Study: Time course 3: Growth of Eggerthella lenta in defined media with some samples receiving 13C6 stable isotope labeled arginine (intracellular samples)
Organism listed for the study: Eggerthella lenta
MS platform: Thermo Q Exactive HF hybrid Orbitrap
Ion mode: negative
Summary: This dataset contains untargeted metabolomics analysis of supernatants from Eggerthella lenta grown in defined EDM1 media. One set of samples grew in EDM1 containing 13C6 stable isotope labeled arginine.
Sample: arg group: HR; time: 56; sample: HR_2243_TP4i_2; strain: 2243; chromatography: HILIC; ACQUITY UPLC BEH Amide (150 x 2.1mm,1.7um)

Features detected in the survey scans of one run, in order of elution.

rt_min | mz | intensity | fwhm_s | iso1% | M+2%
9.07 | 192.9289 | 4.1e4 | 20 | - | -
9.07 | 90.9337 | 1.8e4 | 20 | - | -
9.08 | 154.9283 | 1.5e4 | 16 | - | -
9.10 | 257.8194 | 2.0e4 | 13 | - | -
9.10 | 293.1762 | 1.4e4 | 22 | - | -
9.11 | 99.9259 | 1.5e5 | 4 | - | -
9.11 | 165.0751 | 8.7e4 | 5 | - | -
9.11 | 166.0785 | 5.5e4 | 4 | - | -
9.11 | 91.0074 | 1.9e4 | 7 | - | -
9.11 | 91.0004 | 1.6e4 | 5 | - | -
9.11 | 265.8511 | 1.5e4 | 15 | - | -
9.12 | 450.9775 | 5.3e4 | 4 | - | -
9.12 | 441.0220 | 2.0e4 | 3 | - | -
9.14 | 372.0309 | 1.3e5 | 5 | - | -
9.14 | 373.0343 | 8.2e4 | 5 | - | -
9.14 | 352.0448 | 8.1e4 | 4 | - | -
9.14 | 447.1457 | 5.9e4 | 3 | - | -
9.14 | 448.0264 | 5.8e4 | 5 | - | -
9.14 | 449.9744 | 5.4e4 | 4 | - | -
9.14 | 449.0296 | 4.8e4 | 6 | - | -
9.14 | 446.1423 | 4.5e4 | 3 | - | -
9.14 | 448.1491 | 4.0e4 | 2 | - | -
9.14 | 470.0082 | 3.1e4 | 5 | - | -
9.14 | 440.0185 | 2.4e4 | 4 | - | -
9.14 | 471.0114 | 2.3e4 | 5 | - | -
9.14 | 221.9030 | 2.3e4 | 19 | - | -
9.14 | 435.0266 | 1.9e4 | 4 | - | -
9.14 | 471.9560 | 1.9e4 | 3 | - | -
9.14 | 100.9154 | 1.6e4 | 16 | - | -
9.14 | 225.8975 | 1.6e4 | 19 | - | -
9.14 | 472.9593 | 1.4e4 | 4 | - | -
9.15 | 115.8983 | 3.2e4 | 4 | - | -
9.15 | 199.8512 | 2.8e4 | 17 | - | -
9.15 | 171.9107 | 2.6e4 | 20 | - | -
9.15 | 143.9157 | 1.8e4 | 20 | - | -
9.15 | 159.9392 | 1.5e4 | 19 | - | -
9.16 | 132.0303 | 2.0e5 | 4 | - | -
9.16 | 134.0370 | 1.4e5 | 4 | - | -
9.16 | 115.9250 | 2.8e4 | 13 | - | -
9.16 | 116.9309 | 2.2e4 | 8 | - | -
